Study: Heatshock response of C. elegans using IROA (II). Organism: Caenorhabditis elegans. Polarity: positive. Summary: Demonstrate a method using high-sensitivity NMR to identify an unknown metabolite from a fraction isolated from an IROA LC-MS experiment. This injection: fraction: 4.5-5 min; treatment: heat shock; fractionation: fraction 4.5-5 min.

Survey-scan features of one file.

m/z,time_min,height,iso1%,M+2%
157.011,1.33,6.5e5,-,-
229.975,1.33,5.2e5,27,-
130.083,1.33,5.5e5,-,-
190.986,1.33,4.2e5,-,-
136.143,1.33,4.1e5,-,-
134.137,1.34,5.2e5,-,-
131.118,1.34,3.1e6,-,-
133.125,1.34,1.6e6,-,-
137.138,1.34,1.4e6,-,-
132.121,1.34,1.1e6,-,-
134.128,1.34,8.5e5,-,-
138.150,1.34,5.6e5,-,-
135.131,1.35,2.4e6,-,-
136.135,1.35,9.0e5,-,-
118.105,1.35,4.3e5,-,-
129.102,1.36,1.9e6,7,-
134.118,1.36,1.8e6,8,-
123.055,1.38,4.8e5,-,-
282.905,1.39,4.1e5,-,-
233.124,1.40,5.4e5,-,-
241.151,1.40,4.1e5,-,-
107.041,1.45,8.6e5,-,-
86.093,1.46,1.1e6,-,-
116.966,1.46,4.5e5,-,-
90.977,1.47,5.7e5,-,-
120.093,1.47,4.4e5,-,-
104.104,1.47,1.4e6,-,-
109.121,1.47,1.2e6,-,-
86.093,1.47,1.2e6,-,-
79.021,1.47,9.6e5,-,-
91.110,1.47,8.9e5,-,-
166.086,1.48,8.3e5,-,-
175.116,1.48,5.1e5,-,-
214.918,1.49,6.5e5,-,-
184.097,1.49,4.1e5,-,-
73.084,1.49,7.6e5,-,-
76.094,1.50,4.9e6,-,-
72.081,1.50,4.0e6,-,-
217.068,1.50,1.8e6,-,-
223.088,1.50,8.1e5,-,-
218.072,1.50,6.0e5,23,-
174.113,1.50,5.0e5,-,-
202.039,1.50,4.1e5,-,-
75.091,1.50,1.0e6,-,-
222.085,1.50,6.4e5,-,-
212.113,1.50,5.0e5,-,-
173.078,1.53,1.7e6,-,-
162.076,1.53,6.5e5,-,-
178.095,1.53,6.4e5,-,-
179.099,1.53,7.6e5,-,-
115.075,1.53,7.5e5,16,-
174.082,1.53,5.6e5,21,-
129.979,1.55,4.1e5,-,-
102.034,1.56,9.7e5,-,-
125.073,1.57,8.1e5,-,-
121.059,1.58,8.7e5,-,-
120.056,1.58,8.4e5,-,-
126.076,1.58,6.2e5,-,-
170.958,1.58,5.8e5,-,-
152.947,1.60,1.2e6,-,-
232.928,1.60,9.8e5,-,-
220.935,1.60,7.0e5,-,-
178.144,1.61,5.7e5,-,-
130.086,1.63,6.5e5,-,-
136.107,1.63,4.1e5,-,-
219.098,1.63,4.7e5,-,-
189.073,1.64,5.9e5,-,-
104.071,1.64,9.0e5,-,-
146.961,1.66,5.7e5,-,-
302.970,1.66,4.1e5,-,-
135.003,1.67,4.1e6,5,-
103.520,1.67,2.7e6,-,-
115.028,1.67,1.6e6,-,-
146.996,1.67,1.3e6,-,-
196.973,1.67,1.2e6,-,-
159.014,1.67,7.7e5,-,-
128.023,1.67,5.4e5,-,-
240.999,1.67,4.3e5,-,-
193.002,1.68,5.6e6,6,-
119.018,1.68,3.0e6,-,-
233.982,1.68,2.2e6,10,-
207.967,1.68,1.8e6,-,-
190.964,1.68,1.7e6,-,-
153.014,1.68,1.7e6,-,-
170.012,1.68,1.4e6,-,-
130.526,1.68,1.3e6,-,-
94.515,1.68,1.2e6,-,-
188.023,1.68,1.1e6,-,-
128.986,1.68,1.1e6,-,-
165.007,1.68,1.1e6,-,-
177.024,1.68,9.6e5,13,18
106.023,1.68,9.3e5,-,-
212.946,1.68,8.8e5,-,-
230.982,1.68,6.9e5,23,-
219.018,1.68,6.6e5,-,-
171.024,1.68,6.4e5,-,-
189.956,1.68,5.9e5,-,-
178.002,1.68,4.9e5,-,-
185.985,1.68,4.8e5,-,-
110.012,1.68,4.7e5,-,-
265.023,1.68,4.4e5,-,-
181.009,1.68,4.1e5,-,-
152.002,1.68,9.8e5,-,-
216.018,1.68,9.3e5,-,-
176.030,1.68,8.0e5,-,-
214.984,1.68,5.6e5,-,-
179.972,1.68,4.3e5,-,-
160.133,1.69,2.4e6,11,-
128.951,1.69,1.5e6,-,-
134.081,1.69,7.2e5,-,-
168.099,1.69,4.3e5,-,-
97.991,1.71,4.6e5,-,-
150.077,1.74,9.6e5,-,-
156.098,1.74,7.9e5,-,-
141.066,1.74,4.5e5,-,-
189.123,1.78,2.8e6,-,-
197.150,1.78,1.6e6,-,-
190.127,1.78,1.1e6,-,-
201.121,1.78,1.1e6,-,-
196.147,1.78,9.8e5,-,-
208.144,1.78,9.6e5,-,-
207.141,1.78,5.5e5,-,-
132.110,1.78,4.7e5,-,-
196.097,1.78,4.5e5,-,-
168.099,1.78,3.6e6,8,-
88.023,1.78,2.8e6,-,-
195.144,1.78,5.9e5,-,-
191.130,1.78,4.7e5,23,-
109.124,1.79,6.7e5,-,-
192.160,1.81,2.0e6,9,-
132.110,1.81,1.7e6,-,-
137.127,1.81,9.8e5,-,-
149.953,1.81,5.6e5,-,-
133.113,1.81,4.3e5,-,-
271.916,1.81,4.3e5,-,-
135.114,1.82,5.6e6,14,-
70.013,1.82,4.0e6,-,-
131.101,1.82,2.6e6,16,21
128.019,1.82,2.0e6,-,-
81.521,1.82,1.8e6,-,-
117.104,1.82,8.8e5,12,-
101.096,1.82,4.8e5,-,-
134.111,1.82,2.0e6,14,-
112.087,1.82,1.3e6,-,-
248.900,1.82,8.3e5,-,-
141.079,1.84,3.2e6,-,-
137.065,1.84,1.2e6,-,-
136.062,1.84,4.4e6,4,8
140.075,1.84,1.0e6,-,-
179.055,1.85,2.3e6,4,-
174.039,1.86,2.3e6,-,-
156.070,1.86,2.2e6,-,-
153.060,1.86,2.2e6,14,17
178.052,1.86,8.0e5,-,-
175.042,1.86,6.9e5,-,-
151.109,1.86,4.3e5,-,-
133.032,1.87,4.6e5,-,-
155.075,1.87,2.9e6,-,-
150.058,1.87,2.8e6,-,-
146.092,1.87,9.9e5,-,-
176.055,1.87,4.5e5,21,-
135.102,1.87,4.3e5,-,-
154.072,1.88,1.1e6,-,-
151.062,1.88,6.9e5,-,-
93.015,1.88,4.9e5,-,-
73.065,1.88,4.7e5,-,-
128.053,1.90,1.2e6,-,-
129.056,1.90,5.4e6,-,-
125.043,1.90,5.4e6,16,8
436.342,1.91,4.6e5,-,-
91.028,1.92,5.7e5,-,-
150.014,1.97,9.4e5,-,-
214.141,1.97,4.7e5,-,-
217.130,1.98,9.3e5,-,-
225.156,1.98,4.8e5,-,-
218.133,1.98,4.4e5,-,-
204.123,2.01,2.3e6,-,-
129.102,2.02,2.9e6,7,-
213.153,2.02,1.2e6,-,-
212.150,2.02,8.7e5,-,-
205.126,2.02,7.5e5,-,-
211.147,2.02,7.4e5,-,-
206.130,2.02,5.4e5,-,-
123.518,2.02,5.0e5,-,-
210.143,2.02,4.8e5,-,-
131.034,2.02,8.3e5,-,-
171.026,2.02,7.7e5,-,-
232.997,2.02,5.5e5,-,-
176.043,2.02,4.2e5,-,-
136.051,2.03,5.1e5,-,-
338.143,2.05,5.6e5,-,-
133.105,2.09,1.1e6,-,-
138.122,2.09,4.6e5,-,-
138.066,2.11,5.7e5,-,-
135.103,2.12,4.6e6,-,-
131.090,2.12,3.3e6,-,-
134.100,2.12,2.0e6,-,-
81.521,2.12,1.8e6,-,-
133.096,2.12,8.9e5,-,-
132.093,2.12,6.3e5,-,-
